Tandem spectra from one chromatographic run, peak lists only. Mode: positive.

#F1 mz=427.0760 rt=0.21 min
170.996 / 14
177.005 / 6
185.012 / 8
189.007 / 14
195.015 / 7
201.007 / 10
203.022 / 6
203.044 / 6
213.007 / 5
219.018 / 19
237.028 / 21
244.082 / 12
261.028 / 37
262.043 / 5
279.038 / 100
280.041 / 6
297.053 / 6
321.049 / 8

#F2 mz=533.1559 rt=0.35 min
170.032 / 6
191.040 / 30
200.044 / 41
261.027 / 8
263.058 / 29
264.077 / 8
272.066 / 45
273.058 / 5
279.039 / 17
281.069 / 18
321.050 / 18
344.091 / 7
353.092 / 46
354.104 / 9
362.099 / 100
363.100 / 11
364.093 / 5
365.096 / 6

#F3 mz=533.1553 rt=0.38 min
145.052 / 4
182.035 / 4
191.039 / 31
200.044 / 39
242.061 / 4
251.058 / 6
261.028 / 6
263.057 / 15
272.066 / 35
279.041 / 8
281.075 / 10
321.049 / 13
332.090 / 5
344.088 / 13
353.089 / 20
362.098 / 100
363.094 / 8

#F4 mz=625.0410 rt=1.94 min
477.989 / 5
540.007 / 11
558.016 / 4
622.029 / 100
623.032 / 19

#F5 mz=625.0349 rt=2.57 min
477.989 / 5
540.006 / 12
558.016 / 4
622.029 / 100
623.032 / 17

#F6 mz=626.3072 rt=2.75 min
478.993 / 4
541.009 / 10
559.021 / 4
622.027 / 6
623.032 / 100
624.033 / 27

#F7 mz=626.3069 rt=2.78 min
478.993 / 5
541.010 / 12
559.021 / 5
622.028 / 7
623.032 / 100
624.034 / 28

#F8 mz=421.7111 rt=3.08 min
84.082 / 5
86.098 / 6
103.055 / 8
120.082 / 100
121.084 / 17
129.104 / 24
162.093 / 7
179.118 / 12
192.103 / 17
195.149 / 14
217.133 / 6
226.119 / 6
228.123 / 9
244.128 / 5
333.192 / 6
355.701 / 6
409.178 / 9
411.186 / 9

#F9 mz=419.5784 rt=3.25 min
70.067 / 11
84.081 / 27
125.073 / 14
129.101 / 100
130.064 / 9
130.103 / 6
147.114 / 9
159.091 / 38
187.086 / 10
208.110 / 6
226.155 / 24
227.157 / 7
230.150 / 8
248.160 / 14
256.145 / 22
272.179 / 13
284.140 / 23
327.201 / 10

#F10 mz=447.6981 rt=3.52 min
86.098 / 8
129.102 / 15
186.123 / 11
254.097 / 100
268.095 / 68
277.101 / 7
312.088 / 8
324.146 / 17
355.094 / 10
360.171 / 11
383.175 / 26
383.679 / 11
406.140 / 15
407.138 / 8
424.150 / 21
425.153 / 8
439.186 / 10
447.700 / 29

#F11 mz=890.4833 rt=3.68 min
143.117 / 19
171.113 / 36
300.156 / 42
452.214 / 46
470.224 / 100
471.228 / 31
488.234 / 44
551.284 / 22
569.294 / 88
570.295 / 37
587.304 / 53
588.307 / 19
640.332 / 20
658.340 / 39
741.375 / 24
759.389 / 40
872.477 / 18
890.482 / 71

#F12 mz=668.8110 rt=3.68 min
197.127 / 11
212.103 / 10
215.140 / 100
216.141 / 11
243.134 / 58
244.134 / 14
288.203 / 7
342.205 / 9
417.248 / 10
449.225 / 24
449.725 / 15
489.706 / 8
498.215 / 87
498.715 / 51
499.219 / 12
547.749 / 11
548.251 / 10
622.030 / 14

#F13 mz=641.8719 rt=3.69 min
129.102 / 3
130.051 / 3
147.076 / 22
173.129 / 16
201.125 / 8
216.096 / 6
216.132 / 3
227.101 / 10
244.129 / 100
245.132 / 12
314.171 / 4
503.242 / 3
530.292 / 4
631.346 / 3

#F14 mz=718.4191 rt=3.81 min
147.076 / 14
169.134 / 26
185.164 / 21
197.128 / 14
213.159 / 12
226.117 / 13
244.129 / 100
245.132 / 16
310.213 / 8
354.215 / 15
356.195 / 7
425.252 / 16
504.251 / 10
514.283 / 10
514.787 / 11
524.315 / 16
612.343 / 10
612.839 / 7

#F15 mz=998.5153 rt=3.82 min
226.116 / 14
355.162 / 51
426.240 / 11
454.231 / 54
455.232 / 14
525.267 / 28
526.263 / 10
567.313 / 15
624.341 / 45
625.336 / 20
681.352 / 10
737.420 / 33
738.415 / 13
811.392 / 10
828.407 / 59
829.411 / 27
981.486 / 16
998.515 / 100

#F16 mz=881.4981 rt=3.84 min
129.103 / 23
147.077 / 12
226.119 / 10
244.130 / 100
245.130 / 14
327.164 / 11
398.241 / 11
408.223 / 13
426.237 / 29
504.246 / 19
511.325 / 14
524.313 / 12
539.319 / 32
540.320 / 11
597.271 / 10
710.357 / 10
735.438 / 10
881.496 / 75

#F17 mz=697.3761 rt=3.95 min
86.097 / 12
175.119 / 20
201.124 / 57
226.118 / 13
229.119 / 18
387.271 / 13
477.792 / 17
491.788 / 23
492.291 / 12
534.333 / 23
534.834 / 17
590.874 / 15
591.376 / 13
628.414 / 17
648.387 / 100
648.889 / 91
649.390 / 35
697.377 / 72

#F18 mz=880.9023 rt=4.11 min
183.149 / 18
202.082 / 18
212.104 / 38
217.083 / 21
235.093 / 42
331.124 / 19
332.114 / 18
349.136 / 26
475.179 / 21
534.221 / 26
605.213 / 28
605.256 / 46
622.232 / 39
690.346 / 35
718.340 / 100
719.344 / 42
832.367 / 52
833.370 / 28

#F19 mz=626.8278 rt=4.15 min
120.083 / 14
129.103 / 14
199.180 / 15
204.135 / 15
216.123 / 33
217.134 / 22
221.129 / 23
223.144 / 13
227.102 / 33
245.131 / 16
249.123 / 15
269.151 / 28
326.171 / 20
351.204 / 14
584.804 / 17
623.033 / 48
624.033 / 100
625.031 / 13

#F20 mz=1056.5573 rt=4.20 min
284.125 / 35
369.214 / 11
397.208 / 45
398.212 / 10
496.277 / 29
497.234 / 8
610.320 / 20
625.318 / 21
626.325 / 7
709.387 / 21
712.355 / 8
838.431 / 14
839.430 / 8
843.447 / 100
844.449 / 46
845.450 / 10
925.461 / 8
1056.558 / 84

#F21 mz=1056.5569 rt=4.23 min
186.121 / 13
284.125 / 47
369.213 / 21
397.207 / 52
398.209 / 13
496.277 / 35
497.231 / 14
497.276 / 11
610.312 / 25
625.321 / 25
626.316 / 12
709.388 / 19
710.392 / 13
838.433 / 13
843.445 / 100
844.449 / 42
845.459 / 11
1056.555 / 88

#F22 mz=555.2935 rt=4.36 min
70.066 / 18
112.088 / 5
120.080 / 5
217.136 / 8
245.113 / 100
246.118 / 11
259.157 / 18
260.160 / 5
287.152 / 10
406.223 / 9
423.245 / 9
434.219 / 12
451.248 / 11
522.318 / 10
523.326 / 8
533.293 / 10
550.317 / 18
551.316 / 5

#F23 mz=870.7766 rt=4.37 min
120.082 / 5
147.076 / 5
195.113 / 7
244.129 / 40
245.131 / 6
341.182 / 100
342.184 / 19
367.231 / 7
395.227 / 5
467.140 / 4
526.272 / 9
527.278 / 4
673.336 / 5
693.837 / 5
694.330 / 5
798.904 / 6
799.415 / 4
799.917 / 6

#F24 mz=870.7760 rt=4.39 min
126.055 / 4
147.082 / 3
195.111 / 5
244.130 / 41
245.127 / 5
296.161 / 6
341.183 / 100
342.185 / 17
367.234 / 6
395.230 / 6
488.256 / 3
526.275 / 10
645.346 / 5
693.838 / 5
694.335 / 4
798.910 / 4
799.408 / 5
799.920 / 5

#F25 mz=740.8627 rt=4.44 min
166.085 / 9
167.082 / 8
185.092 / 14
209.092 / 8
217.134 / 26
226.155 / 25
233.095 / 22
245.129 / 14
261.092 / 11
263.139 / 100
264.142 / 18
326.171 / 7
389.217 / 7
610.820 / 10
611.324 / 9
633.337 / 9
714.382 / 16
715.380 / 7

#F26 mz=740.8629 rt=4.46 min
70.066 / 10
129.104 / 10
167.082 / 12
185.091 / 17
217.135 / 29
226.155 / 37
231.170 / 10
233.095 / 29
245.128 / 15
261.090 / 14
263.139 / 100
264.142 / 15
326.173 / 11
500.273 / 9
610.823 / 10
611.319 / 9
633.340 / 10
714.383 / 15

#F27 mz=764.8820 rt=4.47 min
70.067 / 7
120.082 / 18
136.074 / 8
147.076 / 26
217.132 / 24
219.148 / 29
227.102 / 14
244.129 / 100
245.131 / 22
247.145 / 22
263.139 / 14
299.135 / 9
337.225 / 20
365.220 / 22
475.233 / 8
606.293 / 9
609.345 / 9
655.345 / 8

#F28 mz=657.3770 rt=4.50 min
86.096 / 35
183.148 / 39
211.145 / 54
231.171 / 100
395.206 / 68
395.709 / 42
396.215 / 35
405.224 / 49
410.211 / 55
419.218 / 75
419.717 / 45
443.733 / 48
458.736 / 48
467.743 / 49
500.273 / 46
500.776 / 49
515.279 / 43
524.284 / 39

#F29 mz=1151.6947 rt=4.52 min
410.253 / 1
682.395 / 1
683.394 / 1
694.373 / 1
1052.607 / 1
1134.665 / 1
1151.695 / 100

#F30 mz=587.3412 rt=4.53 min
70.066 / 3
86.097 / 4
127.085 / 6
155.082 / 10
169.132 / 4
344.685 / 3
407.204 / 4
410.251 / 3
458.263 / 4
458.765 / 3
481.266 / 6
481.768 / 5
514.811 / 5
515.311 / 4
537.807 / 30
538.307 / 22
538.811 / 6
587.341 / 100

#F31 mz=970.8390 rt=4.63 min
120.081 / 16
187.108 / 13
323.171 / 42
392.192 / 42
395.229 / 12
410.204 / 30
491.262 / 33
492.265 / 10
509.276 / 14
526.269 / 16
543.313 / 16
640.365 / 100
641.368 / 31
673.334 / 17
693.835 / 11
798.909 / 17
799.408 / 17
799.909 / 11

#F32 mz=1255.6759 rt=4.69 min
342.177 / 11
455.267 / 17
475.219 / 17
555.332 / 9
583.322 / 55
584.326 / 23
585.277 / 9
603.282 / 19
653.399 / 8
781.460 / 66
782.461 / 31
783.472 / 9
908.488 / 9
1057.537 / 100
1058.543 / 52
1059.544 / 21
1106.627 / 9
1255.675 / 100

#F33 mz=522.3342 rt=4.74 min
110.068 / 15
130.050 / 50
147.075 / 65
166.061 / 20
178.131 / 10
183.149 / 22
211.145 / 42
223.157 / 26
234.124 / 18
251.151 / 100
252.152 / 14
260.161 / 18
324.231 / 13
364.235 / 65
365.239 / 13
376.194 / 21
421.279 / 9
461.290 / 15

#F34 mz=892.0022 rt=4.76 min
136.075 / 72
169.134 / 32
181.098 / 54
197.129 / 39
211.143 / 22
258.108 / 15
275.101 / 22
292.129 / 100
293.136 / 14
310.214 / 13
342.239 / 42
343.242 / 11
421.172 / 74
422.176 / 18
681.417 / 29
681.924 / 26
730.374 / 18
892.006 / 63

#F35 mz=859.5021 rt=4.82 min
169.133 / 100
197.129 / 69
230.113 / 83
231.170 / 45
240.098 / 40
258.108 / 94
310.212 / 35
338.135 / 35
355.160 / 36
437.205 / 39
441.306 / 42
454.232 / 33
615.871 / 32
730.951 / 49
731.452 / 43
850.499 / 37
850.997 / 39
859.500 / 67

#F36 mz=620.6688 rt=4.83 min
287.950 / 4
289.944 / 6
291.940 / 5
311.948 / 4
331.954 / 9
351.960 / 8
353.956 / 4
393.969 / 16
413.977 / 14
415.974 / 14
455.989 / 16
457.981 / 4
475.994 / 20
477.989 / 40
478.991 / 5
540.005 / 100
541.009 / 12
558.016 / 32

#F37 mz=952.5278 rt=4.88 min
120.082 / 10
169.131 / 12
217.133 / 11
233.135 / 8
244.131 / 8
245.126 / 13
263.137 / 12
296.196 / 16
340.158 / 13
342.186 / 8
395.265 / 8
453.247 / 10
455.261 / 8
583.328 / 9
638.360 / 10
834.477 / 8
910.941 / 10
952.530 / 100

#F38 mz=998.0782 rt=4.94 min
101.072 / 19
136.075 / 27
211.145 / 16
249.160 / 37
258.108 / 47
277.155 / 27
292.129 / 17
314.171 / 35
405.213 / 71
421.171 / 20
441.307 / 38
534.255 / 56
535.259 / 24
730.377 / 16
730.953 / 17
843.460 / 17
882.493 / 18
998.077 / 100

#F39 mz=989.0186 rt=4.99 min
70.064 / 11
120.079 / 11
126.054 / 8
129.102 / 9
136.078 / 11
169.135 / 8
197.129 / 10
244.129 / 42
245.130 / 10
258.108 / 9
296.160 / 8
340.162 / 15
341.182 / 100
342.187 / 21
365.217 / 8
395.233 / 15
583.326 / 12
638.348 / 8

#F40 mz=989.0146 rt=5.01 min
110.070 / 7
120.081 / 14
136.075 / 18
169.133 / 7
197.129 / 12
217.135 / 14
226.120 / 13
244.128 / 35
245.130 / 10
263.142 / 8
278.147 / 10
296.161 / 7
341.183 / 100
342.183 / 18
395.231 / 7
526.268 / 9
527.277 / 11
583.313 / 8

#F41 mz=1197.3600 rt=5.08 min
203.101 / 14
216.095 / 14
226.118 / 8
231.100 / 16
303.129 / 9
323.169 / 8
331.161 / 17
341.181 / 21
342.184 / 7
395.229 / 10
428.214 / 100
429.215 / 16
446.185 / 7
526.268 / 6
575.278 / 6
583.323 / 6
584.333 / 6
673.332 / 9

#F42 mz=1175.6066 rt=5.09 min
147.077 / 4
203.103 / 16
216.096 / 7
231.097 / 21
244.128 / 31
245.130 / 7
303.131 / 4
318.131 / 5
341.182 / 100
342.185 / 16
395.230 / 6
446.189 / 4
488.252 / 6
515.213 / 4
526.270 / 5
628.300 / 5
646.304 / 5
673.333 / 4

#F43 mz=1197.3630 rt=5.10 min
136.077 / 6
197.128 / 8
203.104 / 14
216.098 / 9
226.119 / 11
231.099 / 21
292.130 / 6
303.129 / 8
323.168 / 6
331.162 / 18
341.184 / 17
342.182 / 7
395.228 / 11
428.213 / 100
429.217 / 19
441.311 / 7
526.276 / 9
533.222 / 10

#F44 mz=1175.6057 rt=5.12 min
120.080 / 6
203.104 / 12
216.097 / 6
231.098 / 22
244.130 / 28
245.132 / 6
296.165 / 4
318.131 / 5
341.183 / 100
342.186 / 19
377.218 / 4
395.227 / 4
428.178 / 4
446.191 / 6
488.256 / 8
526.270 / 5
533.221 / 6
673.335 / 6

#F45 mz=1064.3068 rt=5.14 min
86.097 / 8
120.080 / 18
136.075 / 13
169.133 / 11
173.128 / 9
183.150 / 9
197.129 / 9
201.125 / 8
211.144 / 8
244.130 / 29
245.131 / 10
292.128 / 8
296.162 / 9
341.182 / 100
342.186 / 18
526.273 / 8
640.367 / 8
730.950 / 9

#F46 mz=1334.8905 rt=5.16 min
211.142 / 22
231.171 / 24
441.305 / 39
693.837 / 62
694.345 / 36
694.842 / 26
730.954 / 47
731.455 / 46
731.956 / 24
798.910 / 87
799.409 / 100
799.909 / 48
800.411 / 25
1094.678 / 26
1095.675 / 20
1135.571 / 27
1151.693 / 53
1152.695 / 40

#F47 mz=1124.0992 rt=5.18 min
120.080 / 49
136.075 / 100
169.134 / 86
183.148 / 62
185.165 / 52
197.129 / 91
211.143 / 61
213.160 / 66
231.171 / 59
292.131 / 54
310.214 / 87
421.171 / 54
441.309 / 86
730.954 / 72
731.454 / 73
831.130 / 45
1008.547 / 59
1094.671 / 61

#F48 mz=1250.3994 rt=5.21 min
120.080 / 10
203.102 / 28
216.102 / 14
231.098 / 36
318.131 / 13
323.171 / 11
410.205 / 12
428.213 / 15
446.187 / 11
491.264 / 18
509.277 / 12
526.276 / 11
533.220 / 12
543.315 / 12
628.291 / 11
640.365 / 100
641.370 / 35
787.428 / 11

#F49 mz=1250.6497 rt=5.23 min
169.135 / 14
203.102 / 32
211.144 / 11
216.097 / 17
231.096 / 40
318.129 / 17
323.173 / 20
392.194 / 12
410.207 / 21
428.216 / 13
446.191 / 11
491.261 / 17
515.206 / 15
526.268 / 16
533.223 / 13
628.293 / 13
640.367 / 100
641.372 / 35

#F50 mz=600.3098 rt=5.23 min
120.080 / 100
166.085 / 26
169.099 / 11
199.109 / 17
201.126 / 10
217.134 / 33
227.102 / 49
245.128 / 45
267.150 / 53
295.145 / 44
296.150 / 11
326.172 / 17
374.171 / 9
392.197 / 10
394.211 / 21
465.255 / 15
471.219 / 14
491.249 / 14

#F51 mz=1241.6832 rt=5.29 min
136.075 / 66
211.146 / 58
441.308 / 93
649.323 / 64
649.823 / 47
722.857 / 45
730.953 / 79
731.455 / 63
734.373 / 72
734.876 / 53
807.909 / 49
864.448 / 86
864.950 / 68
1131.074 / 62
1131.575 / 78
1132.082 / 48
1151.696 / 100
1152.700 / 67

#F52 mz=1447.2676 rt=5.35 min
136.075 / 23
169.135 / 33
183.149 / 25
197.129 / 29
211.145 / 27
217.135 / 33
231.170 / 32
245.128 / 25
441.306 / 47
615.874 / 23
673.339 / 23
730.953 / 100
731.454 / 75
731.956 / 35
1094.662 / 43
1095.675 / 23
1151.694 / 64
1152.695 / 40

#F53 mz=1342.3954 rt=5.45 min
201.123 / 23
227.102 / 36
296.198 / 12
300.192 / 15
308.199 / 14
326.172 / 33
340.160 / 16
455.268 / 19
475.221 / 100
476.226 / 37
583.325 / 66
584.326 / 26
638.348 / 17
968.525 / 14
1032.609 / 34
1033.612 / 12
1057.535 / 40
1058.541 / 21

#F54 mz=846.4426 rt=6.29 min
119.086 / 39
120.086 / 7
129.055 / 4
135.079 / 18
281.140 / 13
415.208 / 31
416.217 / 7
437.194 / 100
438.195 / 8

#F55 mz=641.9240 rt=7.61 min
89.060 / 77
102.068 / 16
113.132 / 13
133.085 / 100
144.076 / 21
177.109 / 57
221.141 / 26
265.161 / 18
333.190 / 28
377.220 / 23

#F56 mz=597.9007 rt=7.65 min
89.059 / 56
133.086 / 100
166.088 / 51
175.099 / 26
177.113 / 45
188.107 / 26
299.129 / 36

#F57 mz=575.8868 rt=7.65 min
89.061 / 49
102.068 / 38
133.086 / 100
144.079 / 37
166.091 / 37
169.197 / 37
177.112 / 85
221.136 / 24
333.182 / 28
377.214 / 21

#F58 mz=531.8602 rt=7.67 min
80.053 / 29
89.060 / 100
102.068 / 34
133.086 / 77
144.077 / 69
166.090 / 27
177.116 / 39

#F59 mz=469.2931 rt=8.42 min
311.299 / 17
312.295 / 6
343.226 / 49
344.231 / 13
368.349 / 14
369.358 / 9
469.295 / 100

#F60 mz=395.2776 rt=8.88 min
173.010 / 7
173.117 / 9
174.991 / 10
189.004 / 9
203.017 / 5
257.211 / 16
285.245 / 4
347.192 / 6
395.278 / 100

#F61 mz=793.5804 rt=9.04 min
184.074 / 8
395.276 / 26
396.281 / 9
421.293 / 100
422.296 / 29
423.297 / 4
604.534 / 5
605.548 / 10
606.553 / 3

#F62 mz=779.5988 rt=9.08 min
184.073 / 10
381.298 / 11
421.293 / 100
422.296 / 29
423.300 / 5

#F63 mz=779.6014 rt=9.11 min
184.073 / 17
381.296 / 14
382.302 / 5
421.293 / 100
422.295 / 35
423.298 / 4

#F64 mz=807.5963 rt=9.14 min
184.073 / 7
207.997 / 6
365.109 / 4
409.293 / 80
410.296 / 19
421.293 / 100
422.296 / 25
423.296 / 6

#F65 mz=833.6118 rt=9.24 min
184.075 / 4
409.293 / 15
447.309 / 100
448.312 / 26
449.312 / 4

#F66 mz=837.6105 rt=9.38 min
271.191 / 3
293.172 / 4
327.252 / 5
423.307 / 47
424.310 / 12
435.309 / 37
436.311 / 12
437.287 / 100
438.292 / 25
439.294 / 4

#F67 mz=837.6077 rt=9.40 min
299.221 / 4
327.254 / 5
349.234 / 3
423.309 / 32
424.315 / 8
435.309 / 6
437.288 / 100
438.292 / 27
439.294 / 5

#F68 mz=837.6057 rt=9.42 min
243.158 / 4
264.268 / 3
299.223 / 6
321.202 / 4
327.253 / 5
349.235 / 5
423.309 / 27
424.312 / 8
435.311 / 5
437.288 / 100
438.292 / 28
439.293 / 4

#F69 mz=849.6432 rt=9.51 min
423.308 / 39
424.311 / 10
449.324 / 100
450.328 / 30
451.331 / 5

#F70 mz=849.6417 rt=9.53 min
423.309 / 39
424.311 / 11
449.324 / 100
450.328 / 32
451.329 / 6

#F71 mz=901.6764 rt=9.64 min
449.323 / 22
450.329 / 10
451.306 / 3
475.340 / 100
476.343 / 30
477.348 / 4

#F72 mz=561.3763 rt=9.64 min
99.077 / 6
243.161 / 15
271.188 / 7
282.270 / 7
310.309 / 8
319.226 / 51
320.226 / 10
445.291 / 14
449.321 / 6
473.327 / 35
474.326 / 7
475.338 / 7
561.377 / 100

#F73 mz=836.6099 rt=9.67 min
184.072 / 5
238.258 / 10
256.263 / 45
257.267 / 5
274.274 / 16
275.284 / 4
284.294 / 6
407.311 / 5
413.265 / 8
437.328 / 9
449.325 / 15
476.481 / 7
494.495 / 100
495.498 / 37
496.499 / 11
512.505 / 74
513.506 / 27
653.547 / 9

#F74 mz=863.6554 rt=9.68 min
262.252 / 5
437.324 / 61
438.327 / 16
449.324 / 100
450.325 / 27
451.305 / 17
475.331 / 5
518.497 / 4
603.536 / 9
604.536 / 5
859.597 / 3

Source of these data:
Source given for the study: food metagenome
Acquired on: maXis
Method: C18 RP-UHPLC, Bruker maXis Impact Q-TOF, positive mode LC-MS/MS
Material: food and beverage
Extract: ethanol
Dataset: Global Foodomics dataset 3500
